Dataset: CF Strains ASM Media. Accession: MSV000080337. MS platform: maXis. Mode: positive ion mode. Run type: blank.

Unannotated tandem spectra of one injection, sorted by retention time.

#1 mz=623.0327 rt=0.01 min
strong (>30%): 623.033 540.008 477.991 558.023
medium (5-30%): 475.996 456.995 413.977 393.975 541.007 455.988 457.980 125.993 164.959 353.956 415.972 292.918 269.937 478.987 289.946 538.549 413.943 448.802

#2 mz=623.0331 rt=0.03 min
strong (>30%): 623.033 540.008 477.990 558.021 413.978 393.973
medium (5-30%): 289.945 475.999 415.979 354.951 457.981 541.015 559.018 455.990 519.993 290.926 411.978 215.172 331.955 540.093 333.956 349.971

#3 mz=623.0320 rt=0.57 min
strong (>30%): 623.032 540.006 477.990 475.993 558.017 455.986
medium (5-30%): 331.958 393.974 351.962 541.005 287.953 415.972 478.966 269.934 457.997 353.960 414.953 333.947 414.032 620.460 413.223 289.946

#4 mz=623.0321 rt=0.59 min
strong (>30%): 540.007 623.032 477.990 393.975 558.017
medium (5-30%): 455.987 475.994 541.010 267.945 274.928 331.954 457.987 415.974 373.962 413.975 247.937 292.926 391.974 331.017 254.933 369.851 257.886

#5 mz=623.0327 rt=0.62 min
strong (>30%): 623.036 540.008 477.992 541.009
medium (5-30%): 393.970 558.018 475.999 331.957 455.986 415.970 333.945 478.991 458.978 457.987 413.972 414.981 351.965 269.937 602.004 352.950 353.955 290.928

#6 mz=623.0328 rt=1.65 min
strong (>30%): 540.007 623.036 477.991
medium (5-30%): 475.996 393.970 558.015 455.988 413.977 331.956 415.970 541.012 125.989 478.977 458.994 394.979 288.933 246.922 291.935 352.951 559.013 248.911 349.976

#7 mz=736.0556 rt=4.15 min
strong (>30%): 644.017
medium (5-30%): 115.037 646.015 645.014 323.251 694.166 115.061 342.894 532.826 659.972 526.937 695.995 327.946 322.808 457.009 394.367 384.961 491.986 579.091 375.238 450.750 485.709

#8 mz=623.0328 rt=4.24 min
strong (>30%): 623.031 540.006 477.989 475.995 558.019
medium (5-30%): 413.981 393.972 455.987 559.021 289.942 373.974 329.957 541.008 415.972 291.955 125.991 331.998 395.971 351.963 429.702 291.936 347.974

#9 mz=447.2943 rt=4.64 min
strong (>30%): 447.293
medium (5-30%): 263.029 335.932 124.116 169.046 191.134 190.964 233.066 184.072 245.148 248.916 100.991 135.119 164.931 218.977 314.205 191.010 264.951 276.893 293.886 109.094 365.951

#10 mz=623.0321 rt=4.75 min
strong (>30%): 623.032 540.007 558.019
medium (5-30%): 475.991 477.991 413.975 415.971 269.942 333.947 393.973 351.962 455.986 288.932 274.936 289.945 457.987 350.943 371.975 292.922 353.960 373.970 103.991

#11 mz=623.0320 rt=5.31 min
strong (>30%): 623.032 540.009 477.988 415.974 455.992
medium (5-30%): 558.014 331.956 541.005 475.998 393.973 413.983 353.960 329.956 559.012 478.997 458.011 416.970 289.947 457.973 270.009 476.991 494.001

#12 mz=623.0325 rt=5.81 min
strong (>30%): 623.033 540.005 477.988 558.019 455.991
medium (5-30%): 475.998 413.982 393.974 541.010 415.973 269.938 185.948 247.935 274.934 310.219 330.953 268.990 266.065 451.408 568.947 331.952 580.910

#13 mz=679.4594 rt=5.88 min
strong (>30%): 679.456
medium (5-30%): 189.018 164.928 427.828 135.119 115.076 428.878 471.187 460.910 492.912 278.734 344.980 640.052 462.836 423.150 622.022 142.043 175.034 369.022 598.383 656.704 349.202

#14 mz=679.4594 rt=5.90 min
strong (>30%): 679.459
medium (5-30%): 295.196 566.153 622.039 169.022 339.292 437.188 549.896 121.098 551.319 224.033 284.931 408.923 129.106 508.793 166.987 271.124 336.781 448.911 565.122 403.850 620.064

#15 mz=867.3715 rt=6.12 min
strong (>30%): 453.169 454.172
medium (5-30%): 437.196 455.174 453.223 438.202
weak (<5%): 456.181 146.982 456.350 119.083 195.045 453.290 436.743 415.222 200.102 326.997 521.012 439.185 662.647 300.128 397.325

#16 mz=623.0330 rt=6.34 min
strong (>30%): 540.007 623.033
medium (5-30%): 558.016 455.995 393.971 477.994 289.943 413.982 457.988 352.951 475.999 152.912 333.947 351.965 559.024 167.061 287.046 478.995 187.001 558.131 495.993 540.074

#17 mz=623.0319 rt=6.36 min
strong (>30%): 540.009 623.033
medium (5-30%): 475.998 477.986 541.014 558.024 455.993 393.971 478.992 331.957 395.971 351.960 457.984 243.942 415.967 478.040 413.978 290.931 353.963 598.140 333.002 269.936

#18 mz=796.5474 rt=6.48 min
strong (>30%): 796.542
medium (5-30%): 659.607 706.191 289.185 670.500 341.309 86.097 742.292 248.957 132.988 242.154 678.932 349.258 364.071 781.276 377.035 452.173 607.874 371.159 437.221 704.992 693.088

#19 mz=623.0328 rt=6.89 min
strong (>30%): 623.032 540.007
medium (5-30%): 477.991 415.976 558.015 393.977 475.995 455.989 331.954 371.969 289.949 204.974 560.007 290.930 386.918 125.994 116.072 269.969 267.943 447.330 95.085 435.337

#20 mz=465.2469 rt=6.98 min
strong (>30%): 465.250
medium (5-30%): 205.173 278.914 425.328 360.888 385.293 244.865 131.095 339.201 253.000 405.077 284.194 461.128 223.111 318.991 305.045 319.183 419.185 371.183

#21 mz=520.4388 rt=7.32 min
strong (>30%): 242.287
medium (5-30%): 243.288 186.076 243.052 264.275 301.134 243.129 426.822 458.196 502.300 517.340 468.185 244.294 408.996 149.016 142.947 241.122 271.082 335.925 415.020 285.110 320.007

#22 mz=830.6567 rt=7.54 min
strong (>30%): 184.076
medium (5-30%): 86.099 687.634 673.061 773.533 264.272 385.176 653.535 185.076 689.630 139.083 309.208 339.300 249.186 656.165 734.471 437.267 579.048 735.505 812.927 587.233 829.023

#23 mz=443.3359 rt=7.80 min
strong (>30%): 443.336
medium (5-30%): 283.264 341.329 340.328 109.102 102.095 184.083 284.278 441.409 84.091 217.087 81.069 250.959 282.725 366.347 441.138 352.819 400.315 103.095 350.225 315.186 264.017

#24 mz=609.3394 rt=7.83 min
strong (>30%): 609.337
medium (5-30%): 579.121 231.077 589.234 193.035 279.226 189.081 301.142 100.949 212.846 269.099 339.300 590.229 221.139 296.260 311.256 556.996 244.878 363.249 435.295 272.977 310.282

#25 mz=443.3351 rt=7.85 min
strong (>30%): 443.335
medium (5-30%): 102.096 284.266 340.324 142.950 226.255 338.667 202.141 192.961 161.131 235.165 365.240 176.070 228.807 391.267 208.091 294.186 414.219 146.126 234.114 267.097 338.308

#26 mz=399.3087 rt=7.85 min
strong (>30%): 399.310
medium (5-30%): 184.073 340.352 96.084 156.102 390.968 124.997 215.972 196.927 214.002 344.069 102.095 188.148

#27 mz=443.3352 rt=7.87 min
strong (>30%): 443.336
medium (5-30%): 340.322 441.334 441.472 180.142 282.929 399.242 283.264 341.332 342.335 294.186 149.065 222.097 307.334 284.264 441.417 380.858 361.240 385.196 202.104 327.249 440.443

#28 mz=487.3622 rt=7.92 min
strong (>30%): 487.360
medium (5-30%): 184.077 138.908 391.696 485.308 287.727 254.822 140.013 436.200 191.030 305.163 315.045
weak (<5%): 313.921 442.918

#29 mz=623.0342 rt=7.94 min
strong (>30%): 623.034 540.010 393.975
medium (5-30%): 477.990 558.016 479.002 476.993 475.995 331.958 289.945 457.984 115.089 329.956 334.935 351.302 415.987 358.250 220.891 541.007 298.732 309.956 333.951

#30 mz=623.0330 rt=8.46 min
strong (>30%): 623.034 540.011 558.016 478.988 477.987 413.980 475.998 393.975
medium (5-30%): 455.991 97.082 415.969 100.112 455.897 204.988 145.999 477.444 494.688 264.267 616.294 225.228 285.960 354.007

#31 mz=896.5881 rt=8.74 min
strong (>30%): 563.505 162.079 564.508
medium (5-30%): 325.271 111.115 95.089 721.402 633.577 584.332 163.083 567.787 184.890 565.541 244.884 713.659 538.255 325.009 839.688 134.086 563.583 86.097 463.342

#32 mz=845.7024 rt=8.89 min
strong (>30%): 184.075 661.615
medium (5-30%): 203.128 662.615 845.702 299.285 704.654 659.581 550.909 77.056 86.095 456.117 268.822 128.110 189.029 555.055 118.148 107.087 398.360 492.167 144.064 183.123

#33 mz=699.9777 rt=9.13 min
strong (>30%): 184.073 563.501
medium (5-30%): 605.554 215.144 564.499 177.110 101.099 186.127 233.176 123.115 157.099 684.514 115.075 237.138 699.975 561.502 185.095 495.382 459.266 339.318 443.101 552.435

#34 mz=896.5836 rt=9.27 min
strong (>30%): 563.506 184.072 564.509
medium (5-30%): 162.077 252.242 111.944 565.503 896.582 115.079 98.062 757.562 163.083 260.152 97.070 692.403 568.341 893.251 157.122 530.983 645.117 581.395 335.095

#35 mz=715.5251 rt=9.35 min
strong (>30%): 577.521 575.505 184.075 576.507
medium (5-30%): 578.519 186.121 233.174 215.145 95.087 175.134 575.564 291.218 282.279 117.094 294.278 233.195 313.280 712.456
weak (<5%): 176.140 235.162 339.279 260.168

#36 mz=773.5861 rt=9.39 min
strong (>30%): 184.074
medium (5-30%): 773.587 633.578 733.502 630.542 631.567 440.236 283.173 135.115 247.244 171.133 109.102 185.073 250.160 587.545 220.185 195.007 385.280 511.434 186.076 309.114 634.585

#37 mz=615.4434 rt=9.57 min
strong (>30%): 615.446
medium (5-30%): 403.259 213.113 311.298 104.068 227.164 595.144 166.097 385.215 157.127 160.985 242.859 277.217 328.166 339.303 101.075 184.069 462.311 426.337 566.986 268.310 303.152

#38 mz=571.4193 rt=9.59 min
strong (>30%): 571.413
medium (5-30%): 403.208 87.047 133.085 329.179 111.042 247.244 167.141 204.115 373.942 475.036 175.050 559.490 526.371 491.281 347.207 101.069 111.077 300.286 513.044 297.119 368.144

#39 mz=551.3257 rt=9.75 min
strong (>30%): 551.325
medium (5-30%): 184.137 533.543 278.284 283.175 515.443 264.279 248.246 284.285 504.280 459.418
weak (<5%): 254.137 464.280 303.232 119.955 218.918 218.125 462.996 509.287 520.528 327.199 389.344

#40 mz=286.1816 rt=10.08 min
strong (>30%): 186.055 175.065 188.074 286.185 189.075 146.062 147.063 199.068
medium (5-30%): 176.070 202.090 144.078 109.102 228.119 201.077 214.077 132.091 133.056 198.066 93.062 104.052 125.963 176.099

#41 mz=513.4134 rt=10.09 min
strong (>30%): 513.412
medium (5-30%): 124.127 166.979 318.806 391.318 96.089 283.257 150.139 355.332 144.102 151.098 475.716 330.168 377.409 343.822 401.217 457.332 354.823 382.326 399.230 280.873 186.113

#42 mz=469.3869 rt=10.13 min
strong (>30%): 469.385
medium (5-30%): 467.383 312.847 312.298 270.242 451.392 227.204 210.108 253.149 175.013 95.081 251.179 310.124 227.078 368.354 225.081 228.212 288.854 285.291 405.345 106.086 311.284

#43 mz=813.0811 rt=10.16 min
strong (>30%): 184.074 186.124
medium (5-30%): 616.607 175.134 810.601 117.091 215.142 809.593 797.673 264.270 360.246 796.665 635.612 244.166 233.176 173.974 360.748 234.129 245.922 300.238 532.881 198.887

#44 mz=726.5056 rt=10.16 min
strong (>30%): 589.520 726.502
medium (5-30%): 685.437 590.519 203.124 686.437 258.165 627.540 605.542 629.547 164.010 587.532 101.099 87.045 683.476 419.710 200.131 204.137 552.338 184.073 311.260 337.273

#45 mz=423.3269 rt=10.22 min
strong (>30%): 423.328
medium (5-30%): 407.295 156.106 229.201 138.119 360.212 140.065 343.844 275.112 147.120 408.289 421.324 138.094 365.259
weak (<5%): 269.964 392.281 292.297 411.443 109.102 123.115 379.242 380.718

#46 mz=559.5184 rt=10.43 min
strong (>30%): 559.520
medium (5-30%): 363.175 307.177 147.159 168.063 330.136 190.080 184.072 327.346 432.141 353.929 505.352 314.971 143.095 470.313 371.245 448.546 175.016 213.110 282.283 308.112 467.360

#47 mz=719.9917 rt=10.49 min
strong (>30%): 577.516 184.076
medium (5-30%): 576.508 578.529 606.553 575.503 203.128 157.120 436.282 717.421 579.524 176.138 354.115 87.045 200.119 579.601 332.240 242.293 319.211 185.076 215.137 273.203

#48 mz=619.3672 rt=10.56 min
strong (>30%): 540.005 558.017 477.991 476.988 264.267 353.961 541.009 413.972 493.990 475.999 559.518 101.071 349.225 579.015 617.741 452.745 163.159 617.460 455.993 457.983 295.272
medium (5-30%): 290.929

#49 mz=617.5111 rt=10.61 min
strong (>30%): 540.008 477.988 560.521 283.273 289.946 615.581 340.340 362.302 338.352 451.991 615.686 181.087 393.977 371.964 280.260 336.329 227.138 558.009 321.203 500.514 203.848 290.929

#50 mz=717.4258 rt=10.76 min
strong (>30%): 702.398 669.405 670.407 703.405 184.075 577.522 497.277 308.290
medium (5-30%): 717.432 578.524 579.536 425.190 576.508 704.411 481.251 402.290 576.549 605.542 308.114 304.847 671.405 475.283

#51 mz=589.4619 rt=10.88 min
strong (>30%): 587.550
medium (5-30%): 282.290 313.311 125.117 351.218 327.349 419.193 283.266 123.126 313.202 413.280 543.372 403.271 175.132 334.320 463.958 575.590 122.094 273.197 310.317 311.323 587.452

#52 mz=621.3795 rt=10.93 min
strong (>30%): 553.392 313.183 619.373 554.398 540.013
medium (5-30%): 477.989 619.593 475.994 314.184 370.973 515.800 292.947 331.953 87.055 413.956 618.599 133.089 345.211 347.126 347.211 145.061 274.941

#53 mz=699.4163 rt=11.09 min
strong (>30%): 699.416
medium (5-30%): 226.946 121.103 696.626 256.162 429.281 184.074 99.078 169.090 265.171 553.398 252.261 603.556 239.242 369.102 489.317 216.879 265.258 282.818 696.368 697.485 501.498

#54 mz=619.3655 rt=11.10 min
strong (>30%): 619.372 264.264 313.182 553.384 413.982 477.990 540.003 337.161 331.938
medium (5-30%): 398.186 476.003 573.359 290.942 338.337 186.974 616.622 415.980 331.962 463.217 242.281 559.544 616.567

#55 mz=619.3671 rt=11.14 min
strong (>30%): 619.372 282.291 540.009 478.002 264.272 495.423 616.567 393.981 558.023 262.250 475.999 309.275 311.945
medium (5-30%): 109.104 226.956 241.156 193.085 290.015 239.151 248.945 617.504 264.324

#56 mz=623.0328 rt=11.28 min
strong (>30%): 623.036 540.011 262.255 477.992 558.017 455.995 457.982
medium (5-30%): 311.309 476.003 250.251 274.935 415.972 450.894 393.969 94.074 395.962 115.075 351.297 520.030 109.100 278.914 292.923

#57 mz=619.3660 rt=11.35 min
strong (>30%): 619.375 264.269 262.256 119.086 617.580 540.008 475.992 558.013 477.991 455.991 374.034
medium (5-30%): 391.990 395.366 448.933 493.259 617.518 258.944 165.086 232.984 559.522 248.997 549.393

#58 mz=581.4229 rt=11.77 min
strong (>30%): 313.183 341.214 581.424
medium (5-30%): 263.202 314.191 291.231 530.373 259.099 474.316 238.994 239.172 515.398 538.371 296.257 375.154 326.313 458.444 466.910 315.188 417.247 235.144 539.326

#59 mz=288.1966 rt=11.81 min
strong (>30%): 288.199 175.064 186.053 146.060 147.068
medium (5-30%): 188.074 130.066 286.174 189.109 124.087 120.073 189.073 190.077 148.073 170.063 174.055 187.064 176.070 200.072 240.169 242.250 228.107

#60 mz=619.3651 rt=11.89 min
strong (>30%): 619.363 573.375 511.248 413.976
medium (5-30%): 322.304 262.168 477.995 481.023 292.864 97.105 262.259 388.091 526.210 370.979 573.341 354.973 419.261 209.126 270.009 350.957 558.097 540.005
